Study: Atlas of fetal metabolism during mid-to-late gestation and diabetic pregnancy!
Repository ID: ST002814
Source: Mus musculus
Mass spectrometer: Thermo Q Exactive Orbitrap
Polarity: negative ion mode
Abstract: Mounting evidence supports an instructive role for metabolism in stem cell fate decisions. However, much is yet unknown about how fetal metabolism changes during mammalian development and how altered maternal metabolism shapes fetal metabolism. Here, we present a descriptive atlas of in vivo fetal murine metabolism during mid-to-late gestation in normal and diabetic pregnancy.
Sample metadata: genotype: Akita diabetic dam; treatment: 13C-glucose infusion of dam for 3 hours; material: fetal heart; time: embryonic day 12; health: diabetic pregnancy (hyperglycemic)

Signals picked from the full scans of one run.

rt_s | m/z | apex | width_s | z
1255 | 316.8916 | 1.3e4 | 183 | -
1255 | 271.9072 | 8.1e3 | 118 | -
1255 | 180.9508 | 8.0e3 | 142 | -
1259 | 182.9920 | 6.0e4 | 35 | -
1259 | 184.9895 | 1.9e4 | 49 | -
1259 | 166.0782 | 1.2e4 | 49 | -
1259 | 189.9574 | 1.1e4 | 155 | -
1262 | 194.9633 | 2.4e4 | 152 | -
1262 | 300.9157 | 1.9e4 | 169 | -
1266 | 176.9407 | 2.5e4 | 162 | -
1266 | 238.9097 | 8.4e3 | 114 | -
1266 | 240.9490 | 8.0e3 | 63 | -
1273 | 194.9512 | 1.1e5 | 172 | -
1273 | 306.9209 | 1.1e4 | 156 | -
1273 | 298.9395 | 9.8e3 | 152 | -
1273 | 182.9418 | 9.2e3 | 45 | -
1273 | 366.8750 | 9.1e3 | 142 | -
1273 | 236.9329 | 8.0e3 | 94 | -
1276 | 182.9547 | 5.3e4 | 135 | -
1280 | 156.9474 | 1.6e4 | 149 | -
1280 | 231.9142 | 1.0e4 | 148 | -
1280 | 121.0426 | 8.7e3 | 203 | -
1280 | 281.1597 | 8.6e3 | 138 | -
1280 | 218.8974 | 8.1e3 | 55 | -
1283 | 136.9607 | 1.7e4 | 166 | -
1283 | 258.8908 | 1.4e4 | 148 | -
1287 | 178.9743 | 3.5e4 | 162 | -
1287 | 300.9039 | 2.9e4 | 159 | -
1287 | 260.9233 | 1.3e4 | 169 | -
1287 | 388.0286 | 1.1e4 | 162 | -
1290 | 234.9563 | 1.4e4 | 149 | -
1290 | 96.9586 | 1.4e4 | 207 | -
1290 | 306.0801 | 1.1e4 | 142 | -
1290 | 274.9247 | 9.3e3 | 145 | -
1290 | 120.9950 | 8.5e3 | 163 | -
1294 | 212.9495 | 1.2e4 | 138 | -
1294 | 366.0463 | 9.7e3 | 162 | -
1294 | 75.9931 | 8.5e3 | 163 | -
1297 | 118.0076 | 1.2e4 | 270 | -
1300 | 182.9969 | 2.1e4 | 34 | -
1300 | 328.8867 | 8.4e3 | 93 | -
1304 | 296.8816 | 2.2e4 | 173 | -
1304 | 276.9006 | 1.3e4 | 178 | -
1307 | 123.9450 | 2.5e4 | 28 | -
1307 | 252.9426 | 1.4e4 | 155 | -
1314 | 192.9184 | 2.1e4 | 155 | -
1314 | 251.9463 | 1.1e4 | 172 | -
1314 | 234.9253 | 1.0e4 | 139 | -
1314 | 330.0082 | 9.5e3 | 138 | -
1318 | 172.9691 | 1.5e5 | 179 | -
1318 | 134.9841 | 9.2e4 | 166 | -
1318 | 117.9272 | 4.4e4 | 90 | -
1318 | 234.9439 | 3.9e4 | 169 | -
1318 | 243.9797 | 3.4e4 | 319 | -
1318 | 294.9107 | 2.4e4 | 175 | -
1318 | 254.9307 | 1.8e4 | 152 | -
1318 | 208.9525 | 1.8e4 | 152 | -
1318 | 258.9472 | 1.8e4 | 155 | -
1318 | 114.9327 | 1.7e4 | 90 | -
1318 | 118.9254 | 9.4e3 | 103 | -
1318 | 212.9742 | 8.8e3 | 145 | -
1321 | 354.0411 | 2.0e4 | 175 | -
1321 | 152.9255 | 1.5e4 | 152 | -
1321 | 200.9319 | 9.5e3 | 131 | -
1324 | 120.9709 | 1.5e5 | 264 | -
1324 | 154.9708 | 3.9e4 | 149 | -
1324 | 288.0696 | 3.1e4 | 175 | -
1324 | 152.9822 | 3.0e4 | 152 | -
1324 | 294.9230 | 8.6e3 | 135 | -
1324 | 173.9687 | 8.5e3 | 145 | -
1328 | 232.9486 | 1.5e4 | 158 | -
1328 | 198.9483 | 1.1e4 | 165 | -
1328 | 268.9320 | 8.4e3 | 55 | -
1331 | 168.9598 | 5.8e4 | 155 | -
1331 | 154.9583 | 3.6e4 | 179 | -
1331 | 234.9319 | 2.5e4 | 152 | -
1331 | 266.0376 | 1.6e4 | 141 | -
1335 | 245.9768 | 1.1e4 | 221 | -
1335 | 255.9178 | 9.2e3 | 155 | -
1335 | 126.0546 | 8.4e3 | 183 | -
1338 | 138.9814 | 1.1e4 | 186 | -
1338 | 166.1096 | 8.2e3 | 31 | -
1342 | 192.9746 | 2.3e4 | 148 | -
1342 | 132.9828 | 1.2e4 | 145 | -
1342 | 133.0169 | 1.1e4 | 193 | -
1342 | 238.9477 | 1.1e4 | 142 | -
1342 | 172.0967 | 9.4e3 | 207 | -
1342 | 292.9156 | 8.6e3 | 103 | -
1345 | 74.9924 | 5.0e4 | 183 | -
1345 | 322.8612 | 1.4e4 | 142 | -
1345 | 101.0342 | 8.0e3 | 107 | -
1349 | 176.9347 | 6.6e4 | 134 | -
1349 | 158.9747 | 2.0e4 | 162 | -
1349 | 142.9617 | 1.5e4 | 162 | -
1349 | 268.9193 | 1.5e4 | 131 | -
1352 | 112.9345 | 1.0e4 | 159 | -
1352 | 132.9657 | 8.6e3 | 45 | -
1356 | 90.9699 | 2.4e5 | 180 | -
1356 | 214.9327 | 1.8e4 | 148 | -
1356 | 123.0186 | 1.2e4 | 168 | -
